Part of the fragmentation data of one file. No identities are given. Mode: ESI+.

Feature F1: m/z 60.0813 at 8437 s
mz,Height
44.0502,100
45.0577,24
60.0813,16
43.0180,5

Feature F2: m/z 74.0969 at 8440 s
mz,Height
46.0658,100
44.0499,35
74.0964,13
45.0577,5

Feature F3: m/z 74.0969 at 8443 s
mz,Height
46.0657,100
44.0500,23
74.0968,20
45.0580,5

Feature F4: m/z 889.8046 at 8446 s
mz,Height
889.8041,100
472.5584,4
576.5010,3
481.1758,2
576.5353,2
339.2890,2
821.7041,2
646.9315,1
835.7700,1
595.2438,1
839.7242,1
355.9247,1
279.1447,1
577.5279,1
858.3726,1
341.2974,1
446.3675,1
872.2494,1
708.6880,1
399.0612,1

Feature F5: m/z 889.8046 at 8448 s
mz,Height
889.8036,100
576.5157,5
816.3417,4
255.1191,3
143.8862,2
253.2142,2
614.8992,2
768.9296,2
117.9565,2
548.5443,1
629.5424,1
575.7278,1
577.4962,1
575.5032,1
814.4855,1
855.7109,1
592.4892,1
578.5142,1
388.7863,1
860.5198,1
261.8864,1

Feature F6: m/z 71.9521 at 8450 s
mz,Height
71.9516,100
44.0502,35
56.0499,16
57.0561,7
55.9570,7
56.9638,5
45.0331,5
42.0332,5
55.9335,2
70.0650,1
59.0657,1

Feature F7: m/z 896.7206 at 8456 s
mz,Height
896.7192,100
794.8151,1
787.6615,1
864.5692,1
774.9511,1
510.7899,1
106.0841,1
673.0845,1
865.1838,1
755.6027,1

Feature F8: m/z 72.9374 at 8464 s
mz,Height
72.9369,100
55.9346,90
45.0343,11
42.0354,6
43.0541,4
43.0172,4
46.0660,4
44.0508,3

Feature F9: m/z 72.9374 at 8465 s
mz,Height
72.9373,100
55.9347,69
45.0339,17
43.0188,10
44.0139,7
44.0497,5
42.0343,5
58.0641,2
41.0393,2
56.3719,2

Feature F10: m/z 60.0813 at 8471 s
mz,Height
44.0499,100
45.0580,35
60.0809,21
43.0301,5
43.0175,4

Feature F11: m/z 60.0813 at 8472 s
mz,Height
44.0498,100
45.0579,60
60.0812,36
43.9558,5
43.0181,3

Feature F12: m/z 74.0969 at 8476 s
mz,Height
46.0656,100
44.0501,36
74.0968,22
45.0578,3

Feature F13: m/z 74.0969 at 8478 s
mz,Height
46.0658,100
44.0502,37
74.0966,23
45.0579,7

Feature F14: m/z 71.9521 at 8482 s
mz,Height
71.9518,100
44.0499,31
56.0499,18
55.9569,17
42.0349,10
40.2928,4
55.9320,3
56.0793,1

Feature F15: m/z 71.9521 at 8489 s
mz,Height
71.9520,100
44.0493,19
42.0349,6
44.0131,5
55.0538,5
41.0386,3
57.0577,3
56.0486,2
55.9574,2
43.0569,1
44.0725,1

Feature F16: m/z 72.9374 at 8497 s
mz,Height
55.9347,100
72.9370,85
45.0340,17
43.0186,10
44.0133,4
44.9970,4
42.0341,3
41.0380,2
43.0534,2

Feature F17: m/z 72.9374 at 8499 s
mz,Height
55.9346,100
72.9371,88
41.0390,17
45.0335,14
43.0171,6
43.0304,5
44.0140,5
43.0557,4

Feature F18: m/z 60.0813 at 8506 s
mz,Height
44.0501,100
45.0580,39
60.0814,18
43.0182,14
42.0341,2

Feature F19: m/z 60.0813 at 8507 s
mz,Height
44.0502,100
45.0579,39
60.0811,14
43.0180,12
44.8594,2

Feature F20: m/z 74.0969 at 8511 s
mz,Height
46.0656,100
44.0501,31
74.0966,17
45.0584,5

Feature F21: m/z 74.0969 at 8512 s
mz,Height
46.0657,100
44.0500,30
74.0967,16
45.0581,7

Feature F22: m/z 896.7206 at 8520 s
mz,Height
896.7188,100
616.5070,2
40.9600,2
640.4583,2
595.4974,1
605.7214,1
743.8621,1
627.5256,1
90.9801,1
146.9753,1
605.5449,1
820.7829,1
458.8266,1
610.8416,1
763.7214,1
506.2032,1

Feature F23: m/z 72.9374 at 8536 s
mz,Height
55.9346,100
72.9371,83
45.0334,16
43.0190,12
41.0382,5
55.0538,4
44.9985,3
56.0478,2
57.3339,2

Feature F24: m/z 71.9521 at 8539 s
mz,Height
71.9518,100
44.0498,52
42.0363,15
55.9345,12
55.9560,6
56.0497,4
70.0657,1

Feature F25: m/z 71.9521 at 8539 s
mz,Height
71.9519,100
44.0498,39
42.0344,21
55.9560,14
56.0490,9
45.0328,5
41.0392,4
55.9336,2
42.3370,1
44.0731,1

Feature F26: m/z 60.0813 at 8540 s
mz,Height
44.0501,100
45.0576,32
60.0809,12
42.0335,3
44.0131,2

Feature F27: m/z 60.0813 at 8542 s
mz,Height
44.0500,100
45.0577,33
60.0803,11
43.0186,6

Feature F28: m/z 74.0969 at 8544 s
mz,Height
46.0655,100
44.0500,30
74.0965,18
45.0578,4

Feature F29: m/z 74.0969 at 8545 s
mz,Height
46.0655,100
44.0501,30
74.0964,21
45.0574,2

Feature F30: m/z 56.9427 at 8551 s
mz,Height
56.9425,100
41.0394,10
42.0329,3

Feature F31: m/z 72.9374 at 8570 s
mz,Height
72.9375,100
55.9348,79
45.0340,30
44.0500,22
41.0388,10
46.0650,8
56.0496,7
58.0233,4
42.0355,3
56.2933,2

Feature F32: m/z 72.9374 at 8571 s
mz,Height
72.9371,100
55.9345,57
41.0392,10
43.0179,5
45.0341,4
57.0583,3
56.0255,3
56.9344,2
56.3349,2
43.0336,2

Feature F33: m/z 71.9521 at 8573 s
mz,Height
71.9514,100
55.9564,22
42.0354,17
57.0581,10
70.0652,5
44.0495,4
56.0488,3
40.2161,1

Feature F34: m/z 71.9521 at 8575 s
mz,Height
71.9517,100
42.0338,19
44.0503,15
55.0547,7
56.0488,7
55.9332,5
40.1447,2
43.0168,2
70.0653,2
40.0945,1
40.0422,1

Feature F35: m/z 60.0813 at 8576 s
mz,Height
44.0499,100
45.0575,27
60.0814,6
43.0180,5
43.9554,2

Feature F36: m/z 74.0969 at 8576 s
mz,Height
46.0655,100
44.0498,29
74.0968,26
45.0576,8

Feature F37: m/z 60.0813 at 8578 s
mz,Height
44.0499,100
45.0578,28
60.0809,16
43.0295,6
43.0178,4

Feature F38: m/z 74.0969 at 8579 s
mz,Height
46.0657,100
44.0499,30
74.0964,19
45.0578,7

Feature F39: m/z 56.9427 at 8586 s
mz,Height
56.9435,100
41.0249,8

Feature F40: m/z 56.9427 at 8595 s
mz,Height
56.9428,100
40.0275,15
41.0377,6

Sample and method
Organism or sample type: Homo sapiens
Mass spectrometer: 6545 Q-TOF LC/MS
Dose: 15 uL injection
Data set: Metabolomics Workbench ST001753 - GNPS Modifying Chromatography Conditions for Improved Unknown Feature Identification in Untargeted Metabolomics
